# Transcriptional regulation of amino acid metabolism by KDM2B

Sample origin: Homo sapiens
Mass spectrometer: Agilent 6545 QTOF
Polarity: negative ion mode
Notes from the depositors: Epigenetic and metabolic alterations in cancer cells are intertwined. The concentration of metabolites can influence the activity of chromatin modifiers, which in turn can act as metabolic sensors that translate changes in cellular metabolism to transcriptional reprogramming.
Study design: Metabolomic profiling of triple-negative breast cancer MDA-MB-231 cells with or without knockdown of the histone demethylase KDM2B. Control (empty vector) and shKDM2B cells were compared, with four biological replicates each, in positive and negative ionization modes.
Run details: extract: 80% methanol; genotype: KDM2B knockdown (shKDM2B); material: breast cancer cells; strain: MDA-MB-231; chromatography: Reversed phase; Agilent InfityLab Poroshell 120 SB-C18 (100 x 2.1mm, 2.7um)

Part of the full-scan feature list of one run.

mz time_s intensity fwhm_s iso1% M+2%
583.8821 65 1.9e5 3 - -
782.8339 65 1.7e5 3 - -
196.9460 65 1.1e5 3 - -
128.9582 66 3.0e5 3 - -
260.8908 66 1.6e5 3 - -
134.9421 67 3.0e5 2 - -
439.7228 68 4.0e5 6 - -
409.7443 68 2.6e5 5 - -
349.7643 68 2.0e5 4 - -
447.7086 68 1.5e5 5 - -
419.7272 68 1.5e5 4 - -
499.6775 69 3.2e5 5 - -
662.5429 69 2.2e5 5 - -
565.6230 69 2.0e5 4 - -
595.6021 69 1.8e5 6 - -
758.4924 69 1.7e5 4 - -
535.6453 69 1.6e5 5 - -
436.7173 69 1.6e5 6 - -
405.7166 70 2.2e5 5 - -
426.7106 70 2.0e5 4 - -
633.5566 70 1.7e5 4 - -
834.4211 70 1.1e5 3 - -
494.6521 70 3.7e5 6 51 -
166.8594 70 3.4e5 6 - -
688.5357 70 2.8e5 3 - -
694.4790 70 2.6e5 3 - -
762.4867 70 2.4e5 4 - -
668.5281 70 2.3e5 3 - -
682.5436 70 2.0e5 4 - -
658.5511 70 2.0e5 5 - -
639.5481 70 1.8e5 3 - -
491.6559 70 1.0e5 3 - -
552.6116 71 4.3e5 3 - -
542.6288 71 4.2e5 5 - -
610.5695 71 4.1e5 3 - -
551.6117 71 3.9e5 4 - -
636.5213 71 3.9e5 3 - -
660.5473 71 3.9e5 4 - -
379.7421 71 3.8e5 5 - -
580.5591 71 3.8e5 4 - -
600.5933 71 3.8e5 4 - -
604.5827 71 3.7e5 3 - -
802.4542 71 3.7e5 2 - -
523.6310 71 3.7e5 4 - -
810.3955 71 3.6e5 3 - -
168.8564 71 3.6e5 5 - -
631.5615 71 3.5e5 3 - -
581.5911 71 3.5e5 4 - -
493.6545 71 3.5e5 4 - -
290.8551 71 3.4e5 2 - -
718.5034 71 3.3e5 4 - -
524.6617 71 3.2e5 5 - -
812.3944 71 3.2e5 3 - -
804.4505 71 3.2e5 3 - -
553.6092 71 3.1e5 4 - -
367.7523 71 3.0e5 5 - -
438.7229 71 2.8e5 5 - -
790.4276 71 2.8e5 3 - -
583.5885 71 2.7e5 3 - -
634.5255 71 2.6e5 4 - -
571.6058 71 2.6e5 4 - -
719.4967 71 2.6e5 3 - -
521.6337 71 2.5e5 4 - -
776.4604 71 2.5e5 3 - -
814.3909 71 2.4e5 3 - -
661.5390 71 2.2e5 3 - -
736.4666 71 2.2e5 3 - -
594.6477 71 2.1e5 4 - -
424.7180 71 2.1e5 5 - -
385.7165 71 2.1e5 3 - -
351.7613 71 2.0e5 3 - -
684.5412 71 1.8e5 3 - -
659.5387 71 1.7e5 3 - -
640.6083 71 1.6e5 8 - -
672.5525 71 1.6e5 4 - -
716.5075 71 1.6e5 3 - -
308.8014 71 1.2e5 5 - -
757.4606 71 1.1e5 3 - -
591.5677 72 4.1e5 3 - -
589.5711 72 3.9e5 3 - -
624.5870 72 3.9e5 4 - -
473.6536 72 3.9e5 3 - -
575.6009 72 3.8e5 4 - -
808.4000 72 3.8e5 3 - -
517.6419 72 3.4e5 4 - -
649.5266 72 3.4e5 3 - -
704.5320 72 3.4e5 5 - -
674.5113 72 3.3e5 3 - -
611.5675 72 3.2e5 4 - -
720.4972 72 3.2e5 3 - -
702.5329 72 3.2e5 6 - -
492.6551 72 3.1e5 4 - -
615.5934 72 3.1e5 4 - -
414.7354 72 3.1e5 3 - -
463.6751 72 3.1e5 3 - -
474.6525 72 3.0e5 3 - -
614.5948 72 2.7e5 6 - -
856.4244 72 2.7e5 3 - -
700.5363 72 2.6e5 4 - -
692.4834 72 2.5e5 3 - -
598.5562 72 2.5e5 3 - -
609.5707 72 2.5e5 4 - -
612.5676 72 2.3e5 3 - -
531.6142 72 2.3e5 3 - -
760.4910 72 2.3e5 4 - -
647.5298 72 2.3e5 3 - -
777.4557 72 2.2e5 3 - -
820.4472 72 2.1e5 4 - -
709.5085 72 1.6e5 3 - -
818.4501 72 1.5e5 5 - -
697.5073 72 1.5e5 4 - -
425.7117 72 1.4e5 5 - -
738.4623 72 1.4e5 3 - -
451.8665 72 2.9e5 4 - -
449.8703 72 2.2e5 3 - -
378.8938 72 2.1e5 3 - -
371.7699 72 2.0e5 5 - -
513.8673 73 4.2e5 3 - -
239.9241 73 4.1e5 3 - -
277.9913 73 3.7e5 3 - -
463.8594 73 2.9e5 3 - -
176.0084 73 2.9e5 4 - -
440.8938 73 2.7e5 3 - -
399.8622 73 2.7e5 4 - -
299.8802 73 2.7e5 3 - -
297.8830 73 2.6e5 4 - -
357.8384 73 2.5e5 3 - -
343.9008 73 2.4e5 3 - -
189.9877 73 2.3e5 5 - -
241.9211 73 2.2e5 4 - -
175.0237 73 1.8e5 4 - -
110.0000 73 1.3e5 5 - -
183.9620 74 4.3e5 4 - -
397.9502 74 4.2e5 3 - -
453.9120 74 4.1e5 3 - -
383.9189 74 3.9e5 3 - -
382.9346 74 3.4e5 3 - -
373.9709 74 3.3e5 3 - -
230.8577 74 3.1e5 5 - -
442.9381 74 3.0e5 3 - -
325.9604 74 2.9e5 3 - -
127.0500 74 2.8e5 3 - -
321.9185 74 2.8e5 4 - -
119.0336 74 2.8e5 3 - -
465.9032 74 2.7e5 3 - -
319.9218 74 2.4e5 3 - -
628.6763 74 2.2e5 3 - -
214.0480 74 2.2e5 5 - -
575.8673 74 2.0e5 3 - -
159.0055 74 1.8e5 6 - -
421.7806 74 1.7e5 2 - -
284.9159 74 1.7e5 5 - -
193.0343 74 1.5e5 3 - -
643.8246 74 1.5e5 5 - -
476.7835 74 1.4e5 5 - -
356.8246 74 1.4e5 5 - -
690.6775 74 1.2e5 5 - -
129.0180 74 1.2e5 3 - -
352.0274 74 1.2e5 3 - -
635.8718 74 1.2e5 3 - -
171.0053 74 1.2e5 4 - -
138.9134 74 4.2e5 5 - -
354.0722 74 4.2e5 3 - -
378.0124 74 4.2e5 4 - -
290.8610 74 4.2e5 4 - -
316.0126 74 4.0e5 4 - -
634.7644 74 3.9e5 3 - -
574.7602 74 3.7e5 5 - -
435.9718 74 3.7e5 4 - -
457.9533 74 3.7e5 3 - -
286.0599 74 3.6e5 3 - -
294.0690 74 3.0e5 3 - -
172.8981 74 3.0e5 5 - -
367.1059 74 2.8e5 4 - -
342.8740 74 2.7e5 5 - -
497.9717 74 2.6e5 3 - -
527.9043 74 2.6e5 3 - -
450.9090 74 2.5e5 3 - -
339.9911 74 2.4e5 4 - -
475.9894 74 2.3e5 3 - -
632.7196 74 2.2e5 5 - -
412.0309 74 2.2e5 3 - -
362.9978 74 2.1e5 3 - -
221.9833 74 2.1e5 3 - -
512.9098 74 2.1e5 4 - -
399.9950 74 2.0e5 3 - -
585.8637 74 2.0e5 3 - -
625.8828 74 1.9e5 3 - -
375.9679 74 1.9e5 3 - -
692.7234 74 1.9e5 4 - -
395.0959 74 1.9e5 3 - -
445.9196 74 1.8e5 3 - -
501.8811 74 1.8e5 3 - -
514.9071 74 1.7e5 3 - -
441.8776 74 1.4e5 4 - -
251.9890 74 1.4e5 3 - -
541.8995 74 1.4e5 3 - -
190.9039 74 1.4e5 5 - -
469.9892 74 1.3e5 4 - -
325.1254 74 1.2e5 3 - -
